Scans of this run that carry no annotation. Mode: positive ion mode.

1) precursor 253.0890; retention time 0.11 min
195.0361  41
168.9841  15
132.9631  7
116.9683  44
108.9269  22
59.0612  100

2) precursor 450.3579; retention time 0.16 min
254.8888  7
149.0235  37
60.0816  100
59.0612  68

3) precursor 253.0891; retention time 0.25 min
195.0363  42
168.9841  16
132.9629  8
126.9372  4
116.9682  46
108.9269  23
59.0612  100

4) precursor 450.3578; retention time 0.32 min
261.7829  6
171.1557  6
164.9203  6
150.0267  10
149.0231  30
116.0933  6
105.9477  6
78.0104  6
60.0816  100
59.0611  42

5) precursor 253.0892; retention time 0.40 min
195.0359  37
168.9838  14
132.9632  6
116.9682  44
108.9268  21
59.0612  100

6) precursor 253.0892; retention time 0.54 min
195.0362  41
168.9839  20
132.9634  7
116.9683  43
108.9270  23
59.0612  100

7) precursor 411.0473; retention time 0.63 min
217.0181  100
209.1172  4
92.0229  15
59.0612  21

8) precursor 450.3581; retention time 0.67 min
371.2888  6
149.0237  25
92.0209  9
92.0146  5
60.0816  100
59.0612  61

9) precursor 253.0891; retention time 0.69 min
195.0361  46
168.9838  16
132.9631  7
116.9682  42
108.9270  26
59.0612  100

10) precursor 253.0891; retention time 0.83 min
195.0361  42
168.9841  16
132.9632  7
126.9374  4
116.9683  44
108.9269  23
59.0612  100

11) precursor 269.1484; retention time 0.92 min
269.1492  38
242.1371  77
215.1267  100
188.1160  11
160.0849  25
120.8830  5
106.0510  5
92.0221  29
76.0765  26
60.0054  6
56.0503  38

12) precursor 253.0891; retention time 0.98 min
195.0362  38
168.9842  16
132.9630  8
126.9372  4
116.9683  48
108.9270  27
59.0612  100

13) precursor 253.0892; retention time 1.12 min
195.0361  45
168.9841  14
132.9627  8
116.9682  44
108.9268  25
59.0612  100

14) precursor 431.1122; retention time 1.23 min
365.8276  5
237.0825  87
195.0361  79
134.9786  22
116.9682  100
90.9774  6
55.9645  5

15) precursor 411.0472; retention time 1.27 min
218.0224  5
217.0181  100
92.0240  13
92.0181  6
80.9481  4
59.0612  21

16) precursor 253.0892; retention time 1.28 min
195.0361  46
193.0035  4
168.9839  18
150.9563  4
132.9626  8
126.9374  6
116.9683  41
108.9269  27
59.0612  100

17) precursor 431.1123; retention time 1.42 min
237.0831  88
195.0362  78
152.9888  4
134.9786  14
116.9682  100
90.9773  5

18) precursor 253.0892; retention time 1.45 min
195.0362  41
168.9839  18
150.9554  5
132.9632  11
126.9372  7
116.9682  53
108.9269  29
59.0612  100

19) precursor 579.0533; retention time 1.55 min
547.0150  10
451.0186  15
405.0565  14
387.0436  4
301.0211  100
286.9923  10
237.0494  37
223.0211  13
104.1074  4

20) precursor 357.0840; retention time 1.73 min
315.0366  20
301.0210  100
283.0104  5
237.0496  63

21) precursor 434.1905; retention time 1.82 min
374.2428  8
322.1344  8
321.1306  100
300.2782  6
136.0481  48
133.0865  4
89.0602  10
59.0500  7
58.0659  5

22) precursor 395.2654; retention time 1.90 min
395.2665  12
351.2100  7
350.2071  100
319.1848  4
318.1810  55
234.1237  4
57.0707  9

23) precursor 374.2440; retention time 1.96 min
374.2437  100
356.2341  3
329.1638  8
328.1600  27
307.0538  1
300.1700  6
291.1698  9
290.1865  6
244.1032  1
207.1126  4
119.0493  4
111.0807  1
99.0447  1
92.0209  1
60.0815  1
59.0611  3
57.0707  18

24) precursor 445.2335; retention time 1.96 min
105.0703  14
60.0816  19
59.0612  100

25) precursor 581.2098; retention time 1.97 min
195.0361  100
116.9682  62
103.0758  4
89.0602  12
59.0500  10

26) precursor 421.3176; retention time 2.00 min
421.3170  20
377.2624  11
376.2592  100
302.1861  9
293.1848  5
292.2018  4
57.0707  4

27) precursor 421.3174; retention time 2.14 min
421.3172  20
377.2621  10
376.2593  100
302.1861  10
292.2024  4

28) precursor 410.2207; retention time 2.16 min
410.2206  100
392.2101  1
374.2439  1
336.1475  9
327.1436  2
326.1628  10
273.1584  2
252.0900  2
243.0893  5
242.1057  3
217.0180  17
160.0153  1
159.0317  1
59.0499  1
57.0708  15

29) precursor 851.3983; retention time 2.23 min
438.1969  8
437.1935  100
103.0758  4
89.0603  13
59.0500  13

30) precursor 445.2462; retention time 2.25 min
387.1929  9
331.1306  9
175.0151  5
119.0858  11
60.0816  12
59.0612  100

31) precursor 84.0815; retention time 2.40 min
84.0813  94
67.9901  9
59.0497  5
56.0587  6
55.0551  80
55.0187  10
54.0108  5
53.0031  100

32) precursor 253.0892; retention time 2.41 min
195.1014  12
195.0363  45
168.9839  17
132.9630  11
126.9372  5
116.9682  49
108.9269  25
59.0612  100

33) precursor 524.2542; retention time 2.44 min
452.1681  7
451.1646  100
433.1544  13
395.1017  23
387.1926  14
377.0912  9
331.1303  33
275.0684  5
175.0153  16
165.0310  11
147.0206  4
117.0103  8
83.0497  12

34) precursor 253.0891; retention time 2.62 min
195.0363  44
168.9840  15
132.9631  5
126.9370  4
116.9683  43
108.9270  22
59.0612  100

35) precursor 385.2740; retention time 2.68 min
385.2726  54
155.0257  6
133.1011  5
131.0857  11
121.1010  5
119.0854  10
117.0701  6
107.0859  7
105.0702  14
100.0477  7
99.0445  100
95.0860  11
93.0703  21
91.0548  24
81.0705  16
79.0549  22
69.0706  5
67.0550  20

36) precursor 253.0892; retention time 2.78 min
195.0360  50
168.9839  11
132.9630  5
116.9682  38
108.9269  20
59.0612  100

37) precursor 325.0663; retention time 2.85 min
325.0663  24
215.0475  21
214.0441  100
213.0507  5
212.0474  14
187.0528  15
186.0493  90
186.0216  5
185.0550  4
185.0176  28
184.0524  13
183.0207  4
158.0262  4
157.0228  32
155.0262  9
154.0231  36
152.0261  5
127.0125  8

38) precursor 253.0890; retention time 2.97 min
195.0361  45
168.9838  17
136.0839  5
132.9632  7
116.9683  46
108.9269  27
59.0612  100

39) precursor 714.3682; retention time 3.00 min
520.3401  25
184.0733  100
124.9999  7
89.0603  5
86.0971  12

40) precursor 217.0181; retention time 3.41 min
217.0183  100
170.1174  5
156.1381  5
130.0331  4
98.0972  11
86.0969  3
80.9483  7

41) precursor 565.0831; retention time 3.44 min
547.3308  4
371.0544  67
329.0071  9
310.9986  5
268.9491  6
195.0362  100
133.0861  5
116.9683  57
89.0603  11

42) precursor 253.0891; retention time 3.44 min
195.0362  39
168.9837  14
132.9629  6
116.9683  43
108.9269  21
59.0612  100

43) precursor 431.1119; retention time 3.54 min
237.0828  67
195.0361  78
134.9788  5
116.9682  100

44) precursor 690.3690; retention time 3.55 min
496.3396  26
184.0733  100
124.9999  6
86.0970  12

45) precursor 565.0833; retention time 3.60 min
547.3322  5
371.0542  66
329.0055  8
310.9965  6
268.9495  6
195.0361  100
133.0858  8
116.9682  59
89.0602  15

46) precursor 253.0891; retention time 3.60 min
195.0363  43
168.9840  22
132.9632  8
116.9682  48
108.9269  29
95.0860  5
59.0612  100

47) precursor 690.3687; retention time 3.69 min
496.3398  25
184.0732  100
125.0000  6
86.0970  13

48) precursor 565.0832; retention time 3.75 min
547.3325  6
371.0542  70
329.0068  11
310.9969  6
268.9496  10
195.0362  100
133.0859  8
116.9683  55
92.0237  4
89.0603  13

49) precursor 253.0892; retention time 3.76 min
195.0361  41
193.0034  9
168.9839  27
132.9632  12
126.9377  4
116.9684  56
108.9269  43
59.0612  100

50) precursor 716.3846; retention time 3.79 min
522.3553  26
184.0733  100
125.0000  6
86.0970  11

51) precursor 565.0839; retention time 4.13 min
371.0539  69
329.0069  7
268.9506  7
195.0361  100
133.0857  14
116.9683  60
92.0222  6
89.0602  31

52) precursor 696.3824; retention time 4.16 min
637.2864  28
581.2424  22
525.1802  12
393.0859  7
337.0235  12
147.1167  5
83.0497  5
60.0816  84
59.0612  100

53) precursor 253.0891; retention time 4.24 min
195.0361  45
168.9839  17
132.9628  8
126.9370  5
116.9682  46
108.9268  28
92.0216  6
81.0705  4
59.0612  100

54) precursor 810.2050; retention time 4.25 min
810.2020  4
617.1790  13
616.1763  100
558.1652  5
557.1633  42
498.1504  13

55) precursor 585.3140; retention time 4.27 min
196.0393  5
195.0361  100
116.9682  75
104.1074  13
73.0291  4

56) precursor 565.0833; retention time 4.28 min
371.0542  61
329.0073  11
310.9970  7
268.9492  7
195.0361  100
133.0856  6
118.9837  5
116.9682  58
89.0603  11

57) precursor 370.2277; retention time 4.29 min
353.0441  4
334.2714  33
329.0069  12
310.9966  6
268.9494  7
195.0361  100
118.9839  5
116.9682  99

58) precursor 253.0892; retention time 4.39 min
195.0360  45
168.9838  22
150.9554  5
132.9629  10
116.9682  51
108.9268  25
59.0612  100

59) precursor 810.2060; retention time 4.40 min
810.2032  5
617.1790  13
616.1766  100
558.1659  7
557.1627  40
498.1494  12

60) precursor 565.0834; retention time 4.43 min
371.0542  66
329.0066  8
310.9957  6
268.9495  8
195.0360  100
118.9841  4
116.9682  60
89.0603  8

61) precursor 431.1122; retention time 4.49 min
237.0827  94
195.0363  87
134.9785  9
116.9682  100
92.0197  8
60.0815  9

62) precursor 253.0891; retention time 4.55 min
195.0363  38
168.9840  17
132.9631  7
126.9371  5
116.9682  48
108.9268  27
59.0612  100

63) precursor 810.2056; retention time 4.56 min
810.1970  4
617.1807  14
616.1764  100
557.1641  39
498.1498  12
184.0735  7

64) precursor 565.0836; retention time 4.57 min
371.0543  70
329.0073  7
310.9967  6
268.9496  8
195.0362  100
133.0860  4
118.9838  4
116.9683  60
89.0602  8

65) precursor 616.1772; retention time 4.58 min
616.1761  100
557.1636  45
530.3542  3
498.1476  24
227.0429  5
178.2107  3
104.1075  4
92.0195  4

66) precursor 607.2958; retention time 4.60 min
414.2675  4
413.2648  58
412.2953  5
376.3185  12
217.0179  100
195.0357  5
184.0732  4
133.0857  6
116.9680  5
89.0601  9

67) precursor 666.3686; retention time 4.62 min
666.3635  6
622.3142  16
621.3101  100
565.2493  11
433.1542  12
83.0499  11

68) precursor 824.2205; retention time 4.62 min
631.1955  12
630.1920  100
571.1799  18
557.1629  20
498.1506  15

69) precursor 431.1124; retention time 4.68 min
237.0830  96
195.0361  71
116.9683  100
92.0228  7
60.0815  4

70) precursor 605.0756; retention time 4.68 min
546.3500  8
487.2767  6
411.0462  10
341.3020  4
217.0180  100
146.9818  16

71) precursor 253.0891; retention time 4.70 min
195.0362  44
168.9840  19
132.9632  8
126.9372  4
116.9683  48
108.9269  25
59.0612  100

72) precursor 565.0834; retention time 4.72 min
371.0544  62
329.0071  10
310.9960  6
268.9498  7
195.0362  100
116.9683  57
89.0603  8

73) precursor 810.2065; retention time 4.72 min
810.1996  8
617.1779  15
616.1765  100
557.1632  34
498.1503  12
184.0732  10
146.9822  5
86.0970  6

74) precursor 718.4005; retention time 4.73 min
524.3713  23
184.0732  100
124.9999  6
86.0970  13

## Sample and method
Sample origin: Homo sapiens
Mass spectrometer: Q-Exactive MS
Study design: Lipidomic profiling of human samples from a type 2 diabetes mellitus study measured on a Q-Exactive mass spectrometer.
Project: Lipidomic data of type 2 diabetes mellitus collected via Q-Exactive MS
